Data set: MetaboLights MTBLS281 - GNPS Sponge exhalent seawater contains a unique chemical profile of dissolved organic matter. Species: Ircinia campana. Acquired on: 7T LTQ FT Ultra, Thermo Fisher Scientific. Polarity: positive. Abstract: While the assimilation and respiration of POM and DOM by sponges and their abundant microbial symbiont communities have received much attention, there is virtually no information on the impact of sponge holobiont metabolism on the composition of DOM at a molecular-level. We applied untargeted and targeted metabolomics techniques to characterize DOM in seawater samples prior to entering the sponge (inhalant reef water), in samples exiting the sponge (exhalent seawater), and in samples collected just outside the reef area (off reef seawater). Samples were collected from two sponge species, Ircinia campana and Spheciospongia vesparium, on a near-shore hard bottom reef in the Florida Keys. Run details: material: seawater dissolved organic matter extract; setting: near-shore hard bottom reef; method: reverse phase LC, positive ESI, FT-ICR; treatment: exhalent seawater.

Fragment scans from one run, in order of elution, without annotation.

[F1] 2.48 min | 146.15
74.0504: 0.04 | 85.9635: 1.00 | 99.9431: 0.02 | 128.0422: 0.85 | 128.9697: 0.03

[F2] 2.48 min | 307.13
178.1158: 0.05 | 245.1418: 0.10 | 247.1293: 0.07 | 261.1033: 0.14 | 262.0979: 0.11 | 263.1702: 0.12 | 264.0820: 0.05 | 271.1279: 0.12 | 272.0330: 0.06 | 279.1550: 0.06 | 288.0942: 0.13 | 289.0955: 0.81 | 290.1462: 0.28 | 307.1296: 1.00

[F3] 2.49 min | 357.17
223.0861: 0.07 | 224.1519: 0.06 | 225.0330: 0.11 | 254.1314: 1.00 | 255.1904: 0.06 | 268.1007: 0.09 | 286.1150: 0.12 | 293.1271: 0.06 | 298.1694: 0.09 | 311.0928: 0.09 | 313.2125: 0.09 | 321.0711: 0.07 | 339.0810: 0.72 | 340.0929: 0.16

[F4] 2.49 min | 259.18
140.9147: 0.13 | 153.1398: 0.08 | 171.0264: 0.18 | 172.0145: 0.37 | 175.0411: 0.13 | 197.1010: 0.14 | 203.1723: 0.08 | 213.0196: 0.12 | 214.0757: 0.27 | 215.0189: 0.10 | 231.0529: 0.11 | 240.1729: 0.14 | 241.0280: 1.00 | 242.0909: 0.51

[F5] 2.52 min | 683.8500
376.2794: 0.08 | 451.2799: 0.08 | 534.4289: 0.09 | 603.2169: 0.07 | 637.1082: 0.08 | 639.1467: 0.23 | 640.2252: 0.23 | 647.4714: 0.20 | 648.2303: 0.11 | 655.9280: 0.12 | 665.1047: 1.00 | 666.1551: 0.73 | 667.2914: 0.15 | 674.4087: 0.18

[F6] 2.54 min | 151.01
88.9004: 0.28 | 95.0539: 0.03 | 104.9699: 0.05 | 107.0414: 0.05 | 109.0189: 0.17 | 109.8421: 1.00 | 111.1109: 0.04 | 123.0101: 0.10 | 124.0017: 0.04 | 128.0636: 0.04 | 132.0797: 0.13 | 133.0102: 0.30 | 134.0969: 0.14 | 142.1865: 0.04

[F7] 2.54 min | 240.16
148.1192: 0.14 | 149.9413: 0.80 | 162.1192: 0.06 | 166.0448: 0.24 | 178.0755: 0.08 | 180.0376: 0.14 | 180.9688: 0.08 | 182.0200: 0.11 | 194.0674: 0.14 | 195.0632: 0.06 | 196.0478: 0.16 | 208.0661: 0.10 | 222.0460: 1.00 | 223.0731: 0.12

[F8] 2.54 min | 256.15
142.0887: 0.09 | 182.0095: 0.08 | 194.0215: 0.08 | 195.0274: 0.06 | 196.0624: 0.18 | 197.2032: 0.07 | 208.9250: 0.07 | 210.1181: 0.14 | 211.0316: 0.06 | 212.1568: 0.10 | 219.9974: 0.10 | 237.0734: 0.19 | 238.0404: 1.00 | 239.0020: 0.15

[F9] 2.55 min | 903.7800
427.1608: 0.16 | 591.7529: 0.17 | 667.3270: 0.15 | 694.5159: 0.31 | 711.3074: 0.17 | 726.9159: 0.40 | 785.5737: 0.15 | 824.3087: 0.15 | 845.9856: 0.15 | 863.4638: 0.53 | 867.0460: 0.16 | 872.9711: 0.17 | 885.1611: 1.00 | 886.1000: 0.48

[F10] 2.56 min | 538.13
306.0926: 0.04 | 334.0390: 0.63 | 409.0288: 0.68 | 475.2211: 0.07 | 476.0780: 0.08 | 492.1252: 0.10 | 493.1883: 0.07 | 494.1895: 0.18 | 502.0403: 0.14 | 502.9637: 0.07 | 519.1678: 0.43 | 520.1069: 1.00 | 521.0738: 0.24 | 528.9617: 0.12

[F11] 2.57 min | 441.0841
369.1781: 0.04 | 378.1226: 0.04 | 379.1670: 0.08 | 381.1564: 0.04 | 394.1280: 0.05 | 395.2117: 0.11 | 396.1392: 0.08 | 397.1464: 0.16 | 404.0274: 0.07 | 405.1096: 0.14 | 422.2448: 0.42 | 423.1155: 1.00 | 424.1960: 0.16 | 432.1934: 0.04

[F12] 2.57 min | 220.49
159.8727: 0.11 | 161.0316: 0.15 | 173.9398: 0.29 | 175.0650: 0.31 | 176.0595: 0.24 | 177.0518: 0.26 | 178.0606: 0.21 | 178.9873: 0.11 | 188.0469: 0.12 | 189.0267: 0.10 | 192.0187: 0.28 | 202.0843: 1.00 | 203.0510: 0.85 | 204.0450: 0.14
